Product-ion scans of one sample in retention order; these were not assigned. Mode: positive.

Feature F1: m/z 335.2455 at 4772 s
62.9825:26 80.9484:19 85.9461:8 90.9771:21 116.9641:8 132.9588:8 219.8754:23 226.8939:8 238.2166:63 250.8942:8 253.8816:8 274.1931:100 275.1968:8 303.1405:32 308.8065:15 309.8157:8 320.9045:8 324.9003:9

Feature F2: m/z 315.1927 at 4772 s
62.9823:7 84.0815:6 102.9483:7 116.9644:4 144.9950:6 163.0056:7 197.9207:3 218.1905:4 240.2325:4 254.2123:100 254.2484:51 255.1577:6 255.2148:7 255.2514:4 268.2644:4 269.2667:35 270.2430:8 308.8084:5

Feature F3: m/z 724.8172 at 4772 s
90.9771:41 158.9642:22 226.9511:27 440.7074:15 454.7220:49 468.7383:100 482.7540:94 484.7324:25 502.7429:19 504.7789:31 519.7671:17 542.7069:17 544.7921:24 556.7166:22 560.6759:18 562.6910:37 576.7063:42 590.7213:22

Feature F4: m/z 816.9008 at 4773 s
80.9484:36 90.9771:84 158.9640:62 216.9224:29 226.9512:69 372.7692:29 386.7841:25 400.8018:30 414.8153:52 420.7890:27 423.8316:31 432.8262:30 434.8051:30 437.8458:25 448.8209:25 481.8707:23 495.8884:100 496.7717:55

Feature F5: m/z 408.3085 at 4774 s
77.9694:32 80.9485:34 81.0191:90 90.9771:100 94.0266:41 208.8840:25 220.8842:45 236.8784:27 250.1784:62 250.8948:41 264.9095:32 275.8112:21 294.9565:47 308.8085:61 309.8167:38 326.8190:27 336.8031:32 350.8192:24

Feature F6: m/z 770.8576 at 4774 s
67.0093:9 80.9485:9 90.9771:24 158.9641:23 184.0735:10 216.9228:13 226.9515:81 454.7243:10 468.7386:45 481.7567:12 482.7539:100 483.7542:10 495.7735:11 496.7701:80 498.7499:14 516.7612:16 558.8064:9 572.8201:19

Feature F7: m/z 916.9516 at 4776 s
80.9483:16 90.9771:52 158.9640:38 216.9233:21 226.9514:58 319.8331:14 337.8452:21 350.8528:12 351.8599:16 364.7396:12 381.8705:41 395.8863:100 409.9018:69 454.8080:17 456.7912:20 470.8022:14 498.8367:18 512.8517:14

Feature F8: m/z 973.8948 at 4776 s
80.9482:17 82.9452:8 90.9770:92 158.9639:54 216.9224:28 226.9512:100 362.9241:7 543.2746:6 543.7676:9 544.2697:16 544.7678:7 545.2700:15 545.7688:7 629.7815:7 630.2781:9 630.7784:16 631.2762:18 631.7762:15

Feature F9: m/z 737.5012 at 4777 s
57.0708:1 62.9824:1 80.9485:5 90.9771:13 120.9663:3 158.9640:8 164.0085:2 174.9482:1 198.9581:2 198.9746:2 216.9238:4 218.9201:1 226.9516:11 339.1584:1 494.7418:1 496.7301:1 627.7720:1 737.5024:100

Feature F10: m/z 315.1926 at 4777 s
62.9825:7 84.0814:4 90.9771:4 102.9485:6 116.9639:4 144.9951:6 163.0062:7 197.9199:5 215.0893:5 220.8839:4 240.2312:5 254.2117:100 254.2478:51 255.1561:6 255.2151:5 269.2669:35 270.2425:6 270.2700:4

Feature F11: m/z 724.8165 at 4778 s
90.9771:43 158.9644:21 216.9227:17 226.9511:29 440.7065:16 454.7215:54 468.7387:100 482.7539:82 484.7311:25 502.7409:17 504.7793:26 505.7459:20 518.7904:16 549.8118:20 556.7161:18 562.6904:29 576.7054:34 590.7252:19

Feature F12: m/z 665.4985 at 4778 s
80.9484:6 82.9455:3 90.9771:19 130.0030:23 148.0133:100 158.9640:10 198.9570:14 216.9230:6 226.9515:16 500.4846:3 530.6642:4 540.4746:57 541.4786:9 548.6769:10 549.6766:4 558.4855:74 559.4888:10 562.6928:5

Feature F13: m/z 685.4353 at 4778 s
62.9825:1 80.9484:12 82.9454:4 90.9771:27 133.8808:1 158.9639:16 164.9214:1 180.9171:1 190.0181:1 208.8911:5 208.9114:2 216.9225:23 218.9195:18 226.9516:29 226.9728:2 283.0311:1 651.3443:1 685.4353:100

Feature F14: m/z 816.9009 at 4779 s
80.9485:43 90.9772:86 158.9640:63 216.9233:26 226.9521:55 386.7857:39 400.7998:44 406.7769:24 414.8167:52 420.7927:24 423.8323:39 428.8307:25 432.8273:14 434.8060:24 437.8493:43 481.8755:31 495.8893:100 496.7683:65

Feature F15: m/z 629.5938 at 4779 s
62.9825:6 80.9483:24 82.9454:6 90.9772:77 158.9642:30 216.9225:18 218.9198:4 226.9519:39 240.2091:6 240.2323:92 241.2353:10 268.2633:100 269.2664:13 292.8495:3 301.1412:23 301.2846:34 329.3167:30 546.6790:3

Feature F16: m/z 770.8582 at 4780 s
80.9483:7 90.9770:27 158.9642:22 216.9223:12 226.9516:73 454.7220:11 468.7382:38 481.7549:10 482.7540:100 483.7563:9 495.7742:7 496.7699:74 498.7476:14 510.7839:8 516.7613:14 530.7729:7 558.8038:8 572.8220:19

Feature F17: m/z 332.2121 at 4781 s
80.9485:1 98.9846:3 103.9564:1 119.9512:1 132.9589:1 240.2690:1 268.2632:3 269.2667:8 270.2698:28 271.2726:3 272.2223:1 321.9048:1 322.9021:2 332.2123:100

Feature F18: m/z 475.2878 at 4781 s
62.9823:1 67.0120:2 67.0158:1 77.9692:1 80.9483:2 90.9772:3 107.0496:2 142.9388:1 220.8841:1 261.8875:1 280.9780:1 294.9936:2 313.1978:2 322.9532:2 339.1584:5 375.1965:1 429.2821:6 475.2821:100

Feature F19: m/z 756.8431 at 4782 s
80.9484:31 82.9453:9 90.9772:100 158.9643:71 184.0738:49 216.9223:53 226.9512:76 291.9944:7 300.8925:9 352.8977:7 394.4254:7 482.7507:10 498.2238:7 562.6965:7 576.7145:9 688.4791:72 689.4885:8 739.4511:7

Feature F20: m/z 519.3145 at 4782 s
62.9824:4 80.9483:3 90.9772:5 91.0580:3 167.0558:4 188.9276:2 198.9564:6 216.9217:2 265.9067:2 299.0616:11 344.9759:3 383.1838:6 406.7725:2 429.2862:3 447.2932:4 500.4815:5 501.4841:2 519.3121:100

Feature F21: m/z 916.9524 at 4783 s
80.9483:18 90.9772:60 158.9640:41 216.9231:23 226.9517:71 319.8335:21 337.8459:16 351.8596:19 381.8704:50 395.8863:100 409.9018:91 413.8965:15 440.7932:16 454.8092:20 470.8033:15 484.8182:16 498.8329:16 512.8482:20

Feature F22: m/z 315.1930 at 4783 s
62.9825:7 84.0812:6 90.9771:4 102.9484:10 116.9640:5 144.9951:5 163.0060:9 197.9199:5 240.2324:5 254.2116:100 254.2479:52 255.1569:6 255.2148:8 268.2632:4 269.2668:35 270.2428:7 270.2705:4 308.8081:4

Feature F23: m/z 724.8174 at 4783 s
66.9663:21 90.9770:53 158.9641:27 226.9514:35 454.7226:67 468.7381:93 482.7542:100 484.7308:26 502.7431:20 504.7805:30 519.7661:18 542.7066:21 544.7946:21 556.7170:25 562.6910:33 576.7090:36 578.6944:18 590.7260:25

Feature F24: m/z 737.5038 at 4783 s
62.9826:1 80.9485:5 83.0863:1 86.0972:1 90.9771:18 120.9667:4 137.0951:1 155.0005:1 158.9636:9 164.0089:4 182.0794:1 198.9575:2 198.9753:4 216.9218:6 226.9516:12 339.1578:1 595.4693:1 737.5032:100

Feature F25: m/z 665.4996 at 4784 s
62.9824:4 66.9472:5 80.9484:5 90.9771:17 130.0030:19 148.0133:100 158.9644:8 198.9564:13 216.9232:7 226.9520:12 530.6666:4 540.4756:55 541.4800:8 548.6774:11 549.6740:5 558.4856:83 559.4896:12 562.6888:4

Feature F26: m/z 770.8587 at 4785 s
66.9129:9 90.9770:23 158.9640:23 216.9227:11 226.9514:71 454.7232:9 468.7382:37 481.7577:11 482.7539:100 483.7562:9 495.7702:9 496.7703:78 497.7735:8 498.7493:16 516.7582:14 530.7726:7 558.8066:9 572.8212:16

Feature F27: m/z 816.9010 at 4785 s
80.9484:29 90.9771:88 158.9640:56 216.9220:44 226.9511:80 386.7852:41 400.7997:26 406.7758:26 414.8154:42 423.8336:44 428.8329:27 434.8047:31 437.8457:30 446.8408:27 481.8724:27 482.7529:26 495.8897:100 496.7708:54

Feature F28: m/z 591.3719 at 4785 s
62.9822:1 65.0603:1 69.0706:1 80.9485:7 82.9450:1 90.9771:15 154.9617:1 158.9641:10 216.9225:5 218.9196:1 226.9520:5 378.8851:1 378.9514:1 449.7111:1 545.3643:6 558.3945:1 582.9757:1 591.3710:100

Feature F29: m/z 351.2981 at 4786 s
82.0268:2 139.0153:8 272.9827:5 274.9789:10 290.2451:100 291.2488:8 292.2609:3 336.2744:6 340.9127:2 351.2980:13

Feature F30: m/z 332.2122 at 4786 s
80.9484:1 98.9846:3 102.9485:1 103.9563:1 116.9638:1 132.9584:1 240.2681:1 268.2632:3 269.2667:8 270.2697:27 271.2728:3 272.2205:1 321.9054:1 322.9019:2 332.2122:100

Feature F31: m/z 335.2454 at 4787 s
62.9825:27 80.9484:19 90.9771:23 132.9585:9 201.8649:10 208.8833:9 219.8753:22 225.8865:11 226.8944:10 238.2164:75 250.8932:13 253.8793:9 254.8886:8 274.1932:100 275.1968:8 303.1411:40 308.8083:15 324.9010:10

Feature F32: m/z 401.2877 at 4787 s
57.0707:2 69.0707:3 80.9484:8 90.9771:6 197.9613:2 203.8819:2 220.8831:2 240.2327:2 247.0946:1 255.1556:2 283.2637:2 301.1251:11 326.8519:2 328.8210:2 336.8024:2 344.8648:3 355.2087:5 401.2880:100

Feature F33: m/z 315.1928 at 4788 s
51.9408:5 62.9825:7 84.0813:5 90.9772:5 102.9485:8 144.9953:5 163.0059:8 197.9203:5 218.1910:5 220.8835:5 240.2327:5 254.2120:100 254.2483:55 255.2138:8 268.2645:5 269.2669:42 270.2427:7 308.8075:7

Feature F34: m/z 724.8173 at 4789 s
90.9772:44 158.9636:20 226.9518:28 440.7075:16 454.7221:59 456.7024:17 468.7386:100 482.7543:79 484.7307:16 502.7406:18 504.7800:26 519.7622:19 544.7909:19 556.7186:19 560.6802:16 562.6918:32 576.7048:32 590.7224:23

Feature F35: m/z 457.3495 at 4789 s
59.0500:2 80.9484:4 90.9772:6 107.9672:1 129.0523:12 164.9212:1 203.8808:1 220.8843:2 236.8778:2 247.9076:1 250.8934:3 264.9091:1 275.9395:1 280.9410:1 294.9564:5 308.9379:1 308.9716:2 457.3502:100

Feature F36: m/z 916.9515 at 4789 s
90.9770:55 158.9643:40 216.9221:20 226.9513:73 319.8329:21 333.8498:17 337.8459:20 351.8598:17 364.7399:15 367.8548:15 381.8693:47 395.8867:100 409.9020:85 440.7939:19 454.8098:22 456.7861:21 498.8364:23 512.8511:17

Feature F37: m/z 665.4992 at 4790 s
62.9824:3 80.9484:6 90.9771:18 101.9718:3 130.0028:21 148.0133:100 158.9640:8 198.9561:15 216.9226:6 226.9513:13 530.6657:3 540.4752:60 541.4756:10 548.6762:10 549.6763:4 558.4850:76 559.4873:12 562.6890:4

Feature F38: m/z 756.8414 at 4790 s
73.0045:5 74.9484:5 80.9483:36 82.9456:9 90.9771:100 158.9640:58 184.0733:47 198.9573:6 216.9225:37 218.9206:11 226.9521:55 313.1414:5 468.7357:5 469.7319:7 482.7547:9 688.4830:62 689.4879:7 750.7795:6

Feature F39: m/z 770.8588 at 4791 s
90.9771:24 158.9638:25 184.0728:8 216.9228:16 226.9515:80 454.7245:12 468.7386:41 481.7578:12 482.7541:100 483.7554:8 495.7707:10 496.7699:79 497.7717:11 498.7485:15 510.7852:8 516.7596:17 558.8062:9 572.8226:22

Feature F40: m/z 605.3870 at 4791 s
62.9824:1 80.9484:5 90.9771:8 128.9537:1 134.1005:1 158.9641:5 206.8937:2 216.9228:10 226.9507:5 264.8517:1 294.9568:1 408.6932:1 422.2766:1 605.3871:100

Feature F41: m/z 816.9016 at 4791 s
80.9485:33 90.9772:88 158.9640:42 216.9230:33 226.9513:81 372.7686:26 386.7852:37 400.8002:36 414.8168:45 420.7903:27 423.8323:29 434.8070:28 437.8473:29 448.8215:14 481.8727:32 482.7537:22 495.8882:100 496.7693:53

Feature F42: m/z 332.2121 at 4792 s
80.9484:1 85.9459:1 98.9846:3 103.9561:1 116.9639:1 119.9511:1 130.9796:1 131.9874:1 132.9588:1 268.2636:3 269.2667:8 270.2699:29 271.2727:3 272.2210:1 321.9060:1 322.9020:2 332.2123:100

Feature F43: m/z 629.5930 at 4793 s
59.0498:4 62.9822:4 80.9483:20 82.9453:4 90.9769:48 158.9641:36 216.9218:18 218.9199:4 226.9511:31 230.9380:3 232.9085:4 240.2321:85 268.2634:100 269.2674:4 301.1419:20 301.2852:28 329.3155:31 350.9893:4

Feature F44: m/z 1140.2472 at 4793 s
80.9482:18 90.9770:98 91.0577:52 149.0451:26 158.9642:62 167.0553:100 216.9228:29 221.0853:27 225.0428:52 226.0438:8 226.9516:79 239.0947:97 240.0953:10 299.0618:38 649.0607:17 723.0756:10 724.0776:9 732.4485:9

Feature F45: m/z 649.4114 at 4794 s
62.9824:14 80.9483:28 82.9453:8 90.9771:100 153.8461:4 158.9641:55 164.0376:4 164.9196:5 172.9799:8 216.9229:33 226.9515:67 240.9679:21 453.7652:4 475.7330:4 525.6760:5

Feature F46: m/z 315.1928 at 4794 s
62.9825:8 84.0813:7 102.9484:9 116.9639:6 132.9588:3 144.9951:4 163.0058:8 197.9200:5 218.1901:3 240.2320:6 254.2119:100 254.2481:51 255.1568:5 255.2147:9 268.2642:5 269.2668:40 270.2432:7 308.8092:5

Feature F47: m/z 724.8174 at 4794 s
90.9770:52 158.9642:23 226.9509:25 440.7074:18 454.7225:61 468.7383:100 482.7535:86 484.7339:22 504.7802:32 505.7475:21 519.7651:21 544.7942:19 548.6750:21 549.8138:21 556.7151:24 562.6945:27 576.7060:44 590.7247:26

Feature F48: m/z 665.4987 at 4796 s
62.9824:5 80.9484:6 90.9771:18 101.9720:2 130.0029:21 148.0133:100 158.9641:9 198.9565:14 216.9226:6 226.9512:14 540.4754:59 541.4783:8 548.6741:13 549.6760:5 558.4855:77 559.4874:11 562.6920:7

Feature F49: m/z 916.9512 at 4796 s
80.9485:18 90.9769:58 158.9642:41 216.9216:26 226.9514:78 319.8333:20 337.8444:34 351.8605:19 381.8701:47 395.8866:100 409.9016:85 440.7906:17 454.8065:22 456.7876:20 470.8061:26 484.8182:18 498.8344:17 512.8505:23

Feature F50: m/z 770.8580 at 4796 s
90.9771:22 158.9639:20 184.0736:9 216.9226:13 226.9514:76 454.7217:11 468.7380:40 480.7578:8 481.7583:9 482.7539:100 483.7542:10 495.7725:8 496.7697:72 497.7716:9 498.7484:13 516.7600:16 558.8054:11 572.8221:17

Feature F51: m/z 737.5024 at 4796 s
62.9824:2 80.9486:7 90.9771:21 96.8654:1 97.1020:1 120.9665:2 150.0427:1 158.9639:8 164.0085:2 198.9569:2 198.9743:2 200.9041:1 216.9233:6 218.9214:1 226.9513:12 574.7112:1 595.4582:1 737.5029:100

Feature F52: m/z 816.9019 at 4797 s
80.9486:22 90.9769:86 158.9638:41 226.9514:67 386.7835:45 400.7993:35 414.8146:49 420.7908:28 423.8327:31 428.8315:24 432.8261:25 434.8044:32 437.8475:23 448.8212:29 481.8734:27 482.7541:24 495.8885:100 496.7696:60

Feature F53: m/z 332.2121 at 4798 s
80.9483:1 85.9459:1 98.9846:2 103.9562:1 116.9636:1 132.9586:1 144.9586:1 240.2691:1 268.2630:3 269.2667:8 270.2697:28 271.2726:3 321.9062:1 322.9022:2 332.2122:100

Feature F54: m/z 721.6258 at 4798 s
80.9483:28 90.9770:100 130.0025:7 148.0132:64 158.9640:51 198.9567:9 198.9750:11 216.9228:45 226.9513:47 287.6820:6 466.7441:22 478.7622:7 480.7558:23 482.7372:7 574.7032:7 596.5339:35 614.5466:42 721.6221:96

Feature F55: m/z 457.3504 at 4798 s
59.0499:1 80.9483:3 90.9771:6 107.9669:1 129.0523:10 158.9640:1 164.9205:1 203.8809:1 208.8834:1 220.8840:3 247.9072:2 250.8942:1 275.9388:2 294.9556:6 308.9376:1 308.9729:1 322.9514:1 457.3493:100

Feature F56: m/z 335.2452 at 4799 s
62.9825:29 80.9485:18 90.9771:17 132.9588:10 201.8646:10 208.8836:10 219.8750:29 226.8936:13 236.8771:10 238.2164:73 250.8924:10 254.8882:11 274.1929:100 275.1968:9 303.1411:39 308.8076:24 324.8996:12 326.8182:10

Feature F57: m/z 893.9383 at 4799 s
80.9484:25 82.9453:5 90.9771:94 107.9663:6 158.9635:53 216.9225:36 226.9512:65 337.8478:6 363.8593:10 367.8551:27 370.6696:5 381.8701:100 395.8863:72 399.8836:9 413.8970:9 639.8129:5 689.4876:8 854.6539:6

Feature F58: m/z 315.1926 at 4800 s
62.9824:7 67.0060:6 84.0812:4 102.9484:8 116.9642:5 144.9952:5 163.0058:7 197.9201:5 240.2310:6 254.2119:100 254.2482:53 255.1572:6 255.2153:5 255.2519:4 268.2643:6 269.2668:40 270.2427:6 270.2708:6

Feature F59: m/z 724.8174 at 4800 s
90.9770:46 158.9640:20 216.9228:17 226.9512:27 454.7228:62 468.7382:99 482.7530:100 484.7325:25 502.7382:18 504.7783:32 505.7409:17 519.7621:19 544.7894:25 549.8128:21 555.7859:17 562.6926:33 576.7067:46 590.7260:25

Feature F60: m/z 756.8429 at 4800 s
62.9823:8 80.9484:31 90.9771:100 106.0157:5 158.9639:56 184.0734:45 216.9229:41 218.9206:9 226.9514:81 290.8660:8 357.0809:5 454.7230:7 468.7323:8 482.7525:5 504.3047:7 576.7071:6 688.4833:55 689.4941:6

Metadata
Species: Bathymodiolus gladius
Instrument: Q Exactive
Preparation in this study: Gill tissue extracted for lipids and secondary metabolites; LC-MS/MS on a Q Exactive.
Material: gill tissue
Data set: Bathymodiolus comp
Keywords: metabolomics
